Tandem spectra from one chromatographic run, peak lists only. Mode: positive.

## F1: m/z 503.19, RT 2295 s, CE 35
161.02=8.8 | 162.97=2.7 | 174.97=6.9 | 178.96=4.6 | 188.12=1.7 | 225.88=1.5
254.07=2.1 | 263.16=1.8 | 264.23=4.0 | 265.82=2.1 | 283.93=2.0 | 291.24=9.0
301.47=1.4 | 311.18=49.6 | 323.18=100.0 | 326.24=2.6 | 341.03=39.0 | 341.89=2.2
345.06=2.0 | 353.19=1.8 | 368.66=1.9 | 374.10=5.5 | 411.03=3.5 | 438.70=10.9
449.00=2.7 | 459.35=3.0 | 484.41=2.3 | 485.13=5.8

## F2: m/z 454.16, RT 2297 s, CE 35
166.04=5.2 | 199.08=4.5 | 289.13=2.6 | 346.12=6.5 | 364.12=100.0 | 436.10=6.8

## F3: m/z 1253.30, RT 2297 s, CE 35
626.86=30.9 | 914.24=71.9 | 989.84=100.0 | 1020.69=56.5 | 1122.74=67.2 | 1136.90=43.3
1148.28=53.5

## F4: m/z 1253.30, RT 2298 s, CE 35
627.26=22.0 | 979.87=100.0

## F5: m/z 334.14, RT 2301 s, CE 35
145.89=1.3 | 188.01=39.6 | 188.97=63.8 | 205.01=64.5 | 205.99=100.0 | 272.15=1.5
317.06=5.0 | 318.09=4.5

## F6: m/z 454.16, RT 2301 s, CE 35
165.99=6.1 | 198.97=3.9 | 288.95=4.0 | 346.17=6.2 | 364.12=100.0 | 436.16=5.4

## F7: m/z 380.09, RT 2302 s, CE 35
147.97=2.3 | 175.86=27.9 | 217.01=100.0 | 250.92=11.2 | 305.13=3.0 | 362.08=3.2

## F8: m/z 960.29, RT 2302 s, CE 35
362.21=22.1 | 499.32=36.5 | 537.48=11.9 | 574.12=18.7 | 615.54=31.0 | 667.40=23.7
766.23=23.8 | 787.74=85.4 | 797.30=42.9 | 942.37=100.0 | 947.97=74.5

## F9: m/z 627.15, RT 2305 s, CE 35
303.03=79.9 | 465.07=100.0

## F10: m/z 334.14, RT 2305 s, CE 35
187.99=37.3 | 189.01=66.7 | 204.97=54.3 | 205.99=100.0 | 272.04=1.5 | 317.09=4.5
318.14=5.2

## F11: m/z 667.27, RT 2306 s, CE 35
188.03=10.4 | 205.12=6.2 | 225.00=3.1 | 254.81=4.2 | 255.42=1.5 | 290.22=1.2
293.21=3.4 | 313.96=1.5 | 334.21=100.0 | 341.26=2.1 | 347.23=2.3 | 376.13=1.3
421.17=1.2 | 449.17=6.9 | 533.35=2.4 | 538.13=3.1 | 551.45=3.3 | 560.20=2.1
590.71=12.3 | 602.57=2.5 | 609.31=6.1 | 630.65=3.0 | 641.32=2.6 | 649.26=5.8

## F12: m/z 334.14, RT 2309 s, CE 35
188.01=43.5 | 188.99=62.6 | 205.01=64.4 | 205.97=100.0 | 272.06=1.6 | 317.11=4.8
318.14=5.6

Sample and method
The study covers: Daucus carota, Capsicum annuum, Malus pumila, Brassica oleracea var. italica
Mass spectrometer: LTQ-FT (Thermo Fisher Scientific)
Sample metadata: tissue: peeled bulb; organism: Allium cepa; isolate: KDRI2022_SE62_KP012
Project: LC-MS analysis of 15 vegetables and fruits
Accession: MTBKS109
